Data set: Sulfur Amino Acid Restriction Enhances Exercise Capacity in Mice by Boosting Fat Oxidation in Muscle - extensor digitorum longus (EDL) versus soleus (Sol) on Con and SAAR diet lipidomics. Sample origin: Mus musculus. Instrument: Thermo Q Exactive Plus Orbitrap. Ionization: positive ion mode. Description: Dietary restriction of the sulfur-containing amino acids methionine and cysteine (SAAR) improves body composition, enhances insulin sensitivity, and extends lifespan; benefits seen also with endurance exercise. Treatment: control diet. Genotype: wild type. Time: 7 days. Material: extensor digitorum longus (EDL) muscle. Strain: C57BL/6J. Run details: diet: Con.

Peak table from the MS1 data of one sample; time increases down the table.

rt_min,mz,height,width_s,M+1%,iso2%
5.75,277.140,2.2e5,16,-,-
5.75,380.191,1.6e5,17,-,-
5.79,270.148,3.9e5,16,-,-
5.84,818.437,1.7e5,26,-,-
5.84,557.292,1.6e5,13,-,-
5.86,317.174,3.0e5,16,-,-
5.89,499.251,5.6e5,65,-,-
5.91,516.249,2.9e5,23,-,-
5.91,287.164,2.0e5,10,-,-
5.93,261.109,1.1e6,16,16,-
5.93,512.321,1.9e5,20,-,-
5.93,511.251,1.8e5,26,-,-
5.93,546.290,1.5e5,10,-,-
5.96,601.283,3.1e5,38,-,-
5.96,423.198,1.9e5,24,-,-
5.96,542.332,1.9e5,21,-,-
5.96,344.149,1.7e5,6,-,-
5.96,535.366,1.6e5,10,-,-
5.98,441.209,1.0e6,41,22,-
5.98,454.264,4.7e5,25,-,-
5.98,297.169,2.1e5,11,-,-
5.98,483.255,1.8e5,17,-,-
5.98,479.304,1.7e5,27,-,-
5.98,489.325,1.7e5,27,-,-
5.98,690.405,1.5e5,13,-,-
6.01,530.332,6.2e5,87,-,-
6.03,360.180,4.1e5,11,-,-
6.03,487.214,2.5e5,18,-,-
6.03,343.153,2.4e5,8,-,-
6.03,305.174,2.2e5,23,-,-
6.03,513.266,1.9e5,28,-,-
6.03,544.311,1.7e5,26,-,-
6.05,394.222,1.2e6,39,22,-
6.05,716.406,5.6e5,42,33,-
6.05,325.143,5.3e5,11,-,-
6.05,345.190,4.1e5,24,-,-
6.05,422.201,2.2e5,26,-,-
6.05,607.388,2.1e5,24,-,-
6.08,567.312,9.0e5,20,27,-
6.10,626.374,1.2e6,18,31,-
6.10,416.263,1.2e6,30,22,-
6.10,756.436,1.1e6,21,39,-
6.10,642.369,1.1e6,39,34,-
6.10,672.379,8.3e5,37,33,-
6.10,253.179,7.0e5,20,-,-
6.10,702.390,7.0e5,17,-,-
6.10,730.421,5.9e5,25,36,-
6.10,400.305,5.8e5,77,-,-
6.10,641.347,5.3e5,13,-,-
6.10,498.342,4.3e5,101,-,-
6.10,746.416,4.1e5,34,-,-
6.10,520.275,3.5e5,58,-,-
6.10,339.216,2.9e5,58,-,-
6.10,263.164,2.8e5,8,-,-
6.10,561.251,2.7e5,15,-,-
6.10,332.206,2.6e5,20,-,-
6.10,635.288,2.3e5,8,-,-
6.10,344.206,2.3e5,8,-,-
6.10,528.316,2.0e5,30,-,-
6.12,753.350,1.1e6,15,37,-
6.12,630.332,9.2e5,17,-,-
6.12,267.158,9.0e5,22,-,-
6.12,700.411,6.4e5,22,39,-
6.12,704.369,5.9e5,14,-,-
6.12,670.400,5.8e5,34,-,-
6.12,547.215,5.5e5,20,-,-
6.12,827.387,4.4e5,13,-,-
6.12,621.251,4.1e5,15,-,-
6.12,421.262,2.7e5,13,-,-
6.12,774.447,2.6e5,10,-,-
6.15,896.468,8.8e5,13,38,-
6.15,564.301,8.5e5,65,-,-
6.15,573.288,6.2e5,63,-,-
6.15,344.242,5.1e5,24,-,-
6.15,419.238,4.5e5,8,-,-
6.15,463.309,2.9e5,10,-,-
6.15,778.405,2.9e5,8,-,-
6.15,654.333,2.6e5,38,-,-
6.15,508.347,1.9e5,35,-,-
6.17,536.342,9.7e5,61,29,-
6.17,383.167,8.5e5,13,-,-
6.17,334.185,5.2e5,27,-,-
6.17,598.307,4.5e5,34,-,-
6.17,506.259,4.0e5,39,-,-
6.17,802.442,3.8e5,34,-,-
6.17,452.284,3.4e5,25,-,-
6.17,655.373,3.4e5,31,-,-
6.17,580.296,3.4e5,62,-,-
6.17,505.320,2.6e5,48,-,-
6.19,728.406,7.1e5,44,40,-
6.19,569.336,4.5e5,41,-,-
6.19,565.341,3.9e5,56,-,-
6.19,342.190,3.6e5,21,-,-
6.19,659.324,3.3e5,35,-,-
6.24,654.369,1.1e6,42,-,-
6.24,493.275,1.1e6,22,-,-
6.24,612.358,1.1e6,38,-,-
6.24,552.338,8.1e5,82,-,-
6.24,534.291,4.2e5,66,-,-
6.24,327.216,3.6e5,25,-,-
